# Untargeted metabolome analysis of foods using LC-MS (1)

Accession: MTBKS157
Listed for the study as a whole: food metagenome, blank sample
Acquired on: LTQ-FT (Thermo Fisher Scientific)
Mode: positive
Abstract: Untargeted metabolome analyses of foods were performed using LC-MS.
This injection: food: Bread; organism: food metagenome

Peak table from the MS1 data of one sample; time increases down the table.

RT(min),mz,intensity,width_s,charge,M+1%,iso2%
43.11,614.814,3.2e4,8,-,-,-
43.11,1309.822,2.9e4,14,-,-,-
43.11,1001.746,2.8e4,16,-,-,-
43.11,1001.925,2.8e4,12,-,-,-
43.11,1135.112,2.5e4,18,3,137,-
43.11,1001.688,2.4e4,12,-,-,-
43.15,601.324,5.3e4,12,-,-,-
43.15,1135.044,3.8e4,16,3,119,-
43.15,1135.309,3.6e4,14,-,-,-
43.15,552.964,3.5e4,10,3,102,-
43.15,728.663,2.5e4,10,-,-,-
43.15,1064.483,2.4e4,19,-,-,-
43.18,601.075,4.5e4,10,2,110,-
43.18,1135.242,4.3e4,14,-,-,-
43.18,1216.548,3.5e4,18,-,-,-
43.18,1064.284,2.6e4,15,-,-,-
43.21,1064.543,5.2e4,19,-,-,-
43.21,737.872,3.7e4,12,-,-,-
43.21,967.794,2.7e4,12,-,-,-
43.21,737.623,2.5e4,8,2,136,-
43.25,967.652,2.6e4,8,-,-,-
43.25,1155.930,2.4e4,16,-,-,-
43.28,1128.593,3.3e4,21,-,-,-
43.28,1126.663,2.8e4,15,-,-,-
43.28,1038.721,2.6e4,10,3,151,-
43.32,1038.888,4.1e4,15,3,96,-
43.32,394.603,2.9e4,20,-,-,-
43.35,1126.719,3.7e4,12,-,-,-
43.35,1112.254,2.5e4,16,-,-,-
43.38,1189.254,3.5e4,22,-,-,-
43.38,1101.752,3.4e4,18,3,123,-
43.38,944.789,2.9e4,14,-,-,-
43.38,1189.203,2.9e4,33,-,-,-
43.42,1289.479,3.3e4,14,-,-,-
43.42,1101.919,3.3e4,11,3,100,-
43.42,944.642,2.5e4,13,-,-,-
43.42,1112.420,2.3e4,11,-,-,-
43.46,1073.736,6.2e4,7,1,107,-
43.46,921.351,5.9e4,12,-,-,-
43.46,1073.611,5.2e4,12,-,-,-
